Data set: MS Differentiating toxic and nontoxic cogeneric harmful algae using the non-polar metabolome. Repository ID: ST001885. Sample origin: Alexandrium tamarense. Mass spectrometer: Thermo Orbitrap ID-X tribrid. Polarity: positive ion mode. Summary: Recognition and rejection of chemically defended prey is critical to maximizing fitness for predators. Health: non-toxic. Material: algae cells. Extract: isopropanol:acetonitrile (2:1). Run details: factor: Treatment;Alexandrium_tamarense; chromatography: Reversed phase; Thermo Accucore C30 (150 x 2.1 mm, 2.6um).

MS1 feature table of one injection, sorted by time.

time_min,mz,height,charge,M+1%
9.07,1196.979,8.3e5,-,-
9.07,1099.888,3.6e5,1,75
9.08,1028.864,5.1e5,1,80
9.08,983.804,4.3e5,1,77
9.09,978.848,2.4e6,1,65
9.09,986.911,1.2e6,1,68
9.10,907.773,2.2e6,1,66
9.10,972.896,1.7e6,1,63
9.10,1022.911,1.5e6,1,69
9.10,1197.982,7.1e5,-,-
9.10,864.802,3.7e5,1,66
9.11,957.788,2.7e6,1,72
9.11,1036.927,1.1e6,1,76
9.11,1072.948,5.6e5,1,83
9.13,1096.948,8.6e5,-,-
9.13,1046.932,5.5e5,1,64
9.14,1177.935,5.1e5,1,88
9.15,782.760,1.7e6,1,54
9.15,1172.979,1.3e6,1,93
9.15,852.838,4.6e5,1,52
9.15,866.854,4.2e5,1,52
9.16,787.715,7.4e5,1,50
9.16,1097.951,7.0e5,-,-
9.17,1098.963,1.9e6,1,79
9.17,1103.919,9.3e5,1,75
9.17,1169.041,5.7e5,1,87
9.17,1233.073,4.7e5,1,92
9.17,1183.057,4.5e5,1,89
9.17,1101.903,3.6e5,1,72
9.17,1148.979,3.1e6,1,79
9.17,1004.864,1.3e6,1,72
9.17,1153.934,1.2e6,1,78
9.17,1219.057,6.7e5,1,89
9.19,834.791,5.6e5,1,59
9.20,414.270,6.1e5,-,-
9.20,1055.883,4.8e5,1,29
9.21,1054.880,4.2e5,-,-
9.22,393.298,4.3e5,-,-
9.22,1124.970,3.8e5,-,-
9.24,1495.298,1.4e6,1,122
9.24,1500.253,5.5e5,1,120
9.24,761.621,4.9e5,1,57
9.25,1222.995,1.1e6,1,82
9.28,1405.250,4.9e5,1,86
9.28,1201.010,4.9e5,1,86
9.29,928.833,1.0e6,1,64
9.29,1174.995,1.1e6,1,75
9.29,1124.977,9.7e5,-,-
9.29,1315.203,3.7e5,1,109
9.29,666.619,3.3e5,-,-
9.30,1030.880,2.3e6,1,82
9.30,1080.895,1.0e6,1,80
9.30,910.822,8.0e5,1,65
9.30,1179.950,3.9e5,1,75
9.31,922.880,8.8e5,1,53
9.31,857.757,7.4e5,1,67
9.31,936.896,7.1e5,1,65
9.31,1073.951,4.0e5,-,-
9.33,1127.919,5.0e5,-,-
9.33,1355.234,3.8e5,1,130
9.34,1048.948,2.6e6,1,69
9.34,794.681,2.4e6,1,61
9.34,1053.903,8.6e5,1,72
9.34,974.911,7.1e5,1,78
9.34,1076.972,6.8e5,1,59
9.34,1119.026,5.7e5,1,90
9.34,1133.042,4.9e5,1,72
9.34,1090.989,3.5e5,1,92
9.35,706.650,8.4e5,1,45
9.35,909.788,7.5e5,1,59
9.35,1395.266,7.1e5,1,115
9.35,988.927,5.7e5,1,73
9.37,1122.964,2.5e6,1,82
9.37,1193.042,3.7e5,1,113
9.37,1207.058,3.3e5,1,89
9.38,1184.958,6.1e5,1,97
9.38,1128.922,4.9e5,-,-
9.39,1105.935,7.5e5,1,75
9.39,1185.073,5.0e5,1,75
9.40,1100.979,2.9e6,1,77
9.40,1171.058,5.7e5,1,92
9.40,1221.073,3.7e5,1,81
9.41,1150.995,2.0e6,1,90
9.41,1074.963,1.5e6,1,75
9.41,1129.934,4.7e5,1,103
9.41,1155.950,4.6e5,1,84
9.41,1195.057,4.1e5,1,89
9.41,1145.041,3.7e5,1,84
9.41,1209.073,3.4e5,1,105
9.41,866.817,3.4e5,1,58
9.41,1124.979,2.6e6,1,83
9.41,1072.948,1.8e6,1,69
9.41,750.559,5.5e5,1,56
9.41,1211.088,4.6e5,1,81
9.41,1143.026,3.7e5,1,74
9.41,1079.919,3.5e5,1,84
9.41,1059.000,3.4e5,1,74
9.42,1181.966,1.3e6,1,72
9.42,836.807,1.1e6,1,61
9.42,1203.026,9.4e5,1,71
9.42,1131.950,6.5e5,1,91
9.42,1006.880,6.0e5,1,65
9.42,985.820,5.3e5,1,76
9.42,1197.073,5.3e5,1,90
9.43,954.849,8.2e5,1,73
9.43,1000.927,8.1e5,1,82
9.43,1247.089,7.8e5,1,88
9.43,1014.943,7.6e5,1,79
9.43,935.804,7.0e5,-,-
9.43,936.808,6.8e5,1,25
9.43,1261.105,6.7e5,1,87
9.43,1050.943,5.8e5,1,74
9.43,1064.958,5.1e5,1,56
9.44,880.870,8.2e5,1,64
9.44,815.747,8.0e5,1,50
9.44,894.885,6.1e5,1,74
9.44,864.838,5.6e5,1,51
9.44,764.574,5.2e5,1,53
9.45,1032.896,1.8e6,1,71
9.45,1303.058,6.6e5,1,87
9.45,1253.042,4.6e5,1,88
9.47,1098.964,5.4e5,-,-
9.49,1050.964,3.7e5,1,68
9.50,990.943,1.7e6,1,55
9.50,976.927,1.7e6,1,66
9.50,956.864,1.3e6,1,70
9.50,911.804,1.3e6,1,58
9.50,1022.932,3.5e5,1,89
9.51,1102.995,3.3e6,1,88
9.51,806.796,1.9e6,1,58
9.51,1147.057,1.0e6,1,81
9.51,1081.935,9.6e5,1,76
9.51,1173.073,7.9e5,1,70
9.51,1161.073,7.8e5,1,80
9.51,338.342,7.3e5,-,-
9.51,1107.950,6.3e5,1,78
9.51,1187.089,4.7e5,1,83
9.51,938.854,3.8e5,1,68
9.52,880.833,3.3e6,1,61
9.52,950.911,4.4e5,1,90
9.53,964.927,4.0e5,1,66
9.53,1129.010,2.6e6,1,82
9.53,1319.234,1.3e6,1,105
9.53,1359.266,6.2e5,1,108
9.53,1199.089,4.6e5,1,73
9.53,1133.966,4.3e5,1,76
9.53,1213.104,3.4e5,1,89
9.54,932.864,2.9e6,1,62
9.54,1179.025,1.7e6,1,90
9.54,770.681,7.0e5,1,60
9.54,472.436,4.5e5,-,-
9.54,1307.234,3.4e5,1,89
9.55,1293.219,1.5e6,1,88
9.55,836.728,1.2e6,1,68
9.55,1333.250,5.3e5,1,84
9.55,464.373,5.1e5,-,-
9.56,1100.979,2.5e6,1,75
9.56,1267.203,1.4e6,1,81
9.56,279.159,1.2e6,-,-
9.56,369.352,9.0e5,1,28
9.56,1171.057,3.6e5,1,98
9.56,1891.788,3.5e5,1,140
9.56,1105.934,3.4e5,1,77
9.56,1185.073,3.3e5,1,85
9.58,1034.911,1.8e6,1,70
9.58,1078.974,1.1e6,1,84
9.58,1013.851,8.3e5,1,73
9.58,480.396,4.7e5,1,15
9.58,894.849,3.6e5,-,-
9.59,1028.958,1.2e6,1,66
9.59,1042.974,9.5e5,1,71
9.59,1092.989,9.4e5,1,84
9.59,963.835,6.9e5,1,62
9.60,458.420,9.3e5,1,29
9.61,838.823,7.1e5,1,56
9.63,1215.120,4.3e5,1,80
9.63,1135.982,4.0e5,1,78
9.64,1105.011,2.9e6,1,76
9.64,1131.026,2.4e6,1,85
9.64,1175.089,6.1e5,1,86
9.64,1189.104,5.1e5,1,83
9.64,1109.966,4.9e5,1,74
9.64,1201.104,4.5e5,1,108
9.64,886.838,3.6e5,1,79
9.65,1102.995,3.5e5,-,-
9.66,908.864,2.4e6,1,62
9.66,1004.958,8.2e5,1,76
9.66,1018.974,6.0e5,1,70
9.66,939.835,5.0e5,1,66
9.67,978.943,3.7e5,1,86
9.67,205.086,3.3e5,-,-
9.68,960.895,3.4e6,1,65
9.68,1030.974,3.8e5,1,96
9.68,1241.021,3.7e5,1,77
9.71,1403.328,3.3e5,1,103
9.72,922.880,4.0e5,1,66
9.74,1088.958,3.6e5,1,66
9.74,1377.312,3.3e5,1,98
9.75,1133.042,8.1e5,1,81
9.75,448.327,5.5e5,-,-
9.75,892.812,3.7e5,1,75
9.75,1334.270,3.4e5,1,98
9.80,1032.989,8.0e5,1,79
9.80,1047.005,6.7e5,1,78
9.80,967.866,4.8e5,1,77
9.81,936.896,7.0e5,1,67
9.86,894.828,3.8e5,1,56
9.91,920.843,3.7e5,1,69
10.00,473.431,3.8e5,-,-
10.02,922.859,3.4e5,1,71
10.02,226.951,3.3e5,-,-
10.13,479.392,2.9e6,-,-
10.18,1301.166,4.1e5,1,88
10.42,464.373,4.6e5,-,-
10.56,430.914,3.9e5,-,-
11.13,205.086,3.4e5,-,-
11.29,393.297,5.9e5,-,-
11.56,301.141,1.4e6,-,-
11.69,800.604,2.4e6,1,49
11.69,700.627,4.4e5,1,47
11.69,818.723,4.1e5,-,-
11.69,822.755,3.9e5,-,-
11.69,896.770,3.8e5,-,-
11.69,658.541,3.6e5,-,-
11.74,814.619,3.2e6,1,53
11.74,786.588,8.9e5,1,52
11.74,886.619,7.0e5,1,59
11.74,926.744,4.6e5,1,54
11.74,896.770,3.5e5,-,-
11.74,822.755,3.5e5,1,61
11.75,800.604,3.2e6,1,57
11.75,772.573,9.0e5,1,48
11.75,872.604,6.8e5,1,59
11.75,912.729,5.9e5,1,73
11.75,948.568,4.3e5,1,66
11.76,226.951,2.1e6,1,3
11.76,430.914,1.8e6,1,6
11.76,498.901,1.3e6,1,7
11.76,634.876,1.2e6,1,11
11.76,702.864,1.1e6,1,11
11.76,770.851,1.0e6,1,11
11.76,838.838,8.7e5,1,17
11.76,1042.801,7.0e5,1,14
11.76,974.813,6.4e5,1,18
11.76,158.964,4.7e5,-,-
11.76,1178.775,4.0e5,1,21
11.77,566.889,1.1e6,1,14
11.77,362.926,9.1e5,1,6
11.77,906.826,7.1e5,1,15
11.77,1110.788,4.3e5,1,16
11.86,814.619,2.2e6,1,50
11.86,772.573,1.1e6,1,53
11.86,786.588,6.7e5,1,48
11.86,872.604,6.3e5,1,63
11.86,886.619,4.4e5,1,58
